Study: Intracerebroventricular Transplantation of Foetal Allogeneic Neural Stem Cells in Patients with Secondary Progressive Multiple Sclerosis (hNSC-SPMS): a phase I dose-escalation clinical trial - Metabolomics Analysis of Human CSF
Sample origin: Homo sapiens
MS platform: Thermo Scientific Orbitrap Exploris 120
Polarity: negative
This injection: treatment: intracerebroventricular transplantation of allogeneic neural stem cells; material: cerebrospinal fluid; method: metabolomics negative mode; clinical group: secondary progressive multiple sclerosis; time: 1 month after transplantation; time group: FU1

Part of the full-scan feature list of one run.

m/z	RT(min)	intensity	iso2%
136.863	2.71	3.6e5	-
581.050	2.71	1.8e5	-
685.115	2.71	1.6e5	-
649.089	2.71	1.6e5	94
524.062	2.71	1.1e5	-
720.150	2.71	7.3e4	-
892.231	2.71	2.7e5	34
880.214	2.71	2.6e5	-
92.022	2.71	2.3e5	-
649.052	2.71	2.0e5	-
194.906	2.71	1.5e5	-
390.295	2.71	1.3e5	-
571.112	2.71	9.9e4	-
656.068	2.71	9.8e4	-
432.032	2.71	9.8e4	-
147.947	2.71	8.4e4	-
901.181	2.71	7.8e4	-
243.060	2.71	7.7e4	-
163.040	2.71	6.9e4	-
612.386	2.71	6.8e4	-
168.041	2.72	6.9e4	-
226.025	2.72	3.0e5	-
157.123	2.72	8.9e4	-
375.275	2.73	1.2e6	-
463.328	2.73	5.5e5	-
351.231	2.73	2.9e5	-
439.283	2.73	2.6e5	-
647.128	2.73	2.3e5	-
317.072	2.73	1.8e5	-
779.572	2.73	1.3e5	-
535.402	2.73	1.1e5	-
300.043	2.73	1.0e5	-
721.146	2.73	9.8e4	-
392.317	2.73	8.5e4	-
128.035	2.73	7.5e4	-
557.497	2.73	9.4e5	-
298.046	2.73	7.0e5	-
309.205	2.73	6.6e5	-
635.474	2.73	5.5e5	-
878.216	2.73	5.2e5	-
701.594	2.73	4.9e5	14
316.074	2.73	4.4e5	-
136.863	2.73	4.0e5	-
645.131	2.73	3.6e5	-
323.190	2.73	2.9e5	-
785.053	2.73	2.8e5	96
150.009	2.73	2.3e5	-
74.991	2.73	2.1e5	-
125.900	2.73	2.0e5	-
609.154	2.73	1.9e5	-
151.006	2.73	1.7e5	-
93.019	2.73	1.7e5	-
285.160	2.73	1.5e5	-
92.025	2.73	1.2e5	-
135.895	2.73	9.8e4	-
749.077	2.73	9.2e4	-
74.990	2.73	8.7e4	-
166.044	2.73	7.8e5	-
891.231	2.73	2.8e5	-
881.083	2.73	2.7e5	63
160.038	2.73	1.3e5	-
917.060	2.73	1.0e5	-
672.149	2.73	1.0e5	-
874.216	2.73	7.4e4	-
315.058	2.74	3.1e5	-
874.184	2.74	1.2e5	-
919.058	2.74	9.7e4	-
658.102	2.74	7.5e4	-
300.026	2.74	7.6e5	-
225.062	2.74	6.8e5	-
301.023	2.74	5.5e5	-
725.087	2.74	4.0e5	69
247.044	2.74	1.5e5	-
797.126	2.74	1.3e5	-
739.102	2.74	1.1e5	-
657.102	2.74	1.1e5	-
309.174	2.74	9.2e4	-
160.937	2.74	7.8e4	-
173.046	2.74	7.5e4	-
215.033	2.74	7.5e4	-
226.062	2.74	7.2e4	-
302.023	2.74	6.7e4	-
224.032	2.75	1.3e6	10
242.056	2.75	8.3e5	-
877.215	2.75	6.6e5	-
65.015	2.75	4.3e5	-
660.076	2.75	3.4e5	37
599.060	2.75	3.0e5	-
92.022	2.75	2.8e5	-
799.124	2.75	1.6e5	-
321.063	2.75	1.5e5	-
798.127	2.75	1.4e5	-
579.070	2.75	9.1e4	-
134.895	2.75	8.1e5	-
112.988	2.75	8.0e5	-
126.905	2.75	5.1e5	-
136.892	2.75	3.1e5	-
387.097	2.75	1.7e5	-
156.945	2.75	1.5e5	-
613.076	2.75	1.4e5	-
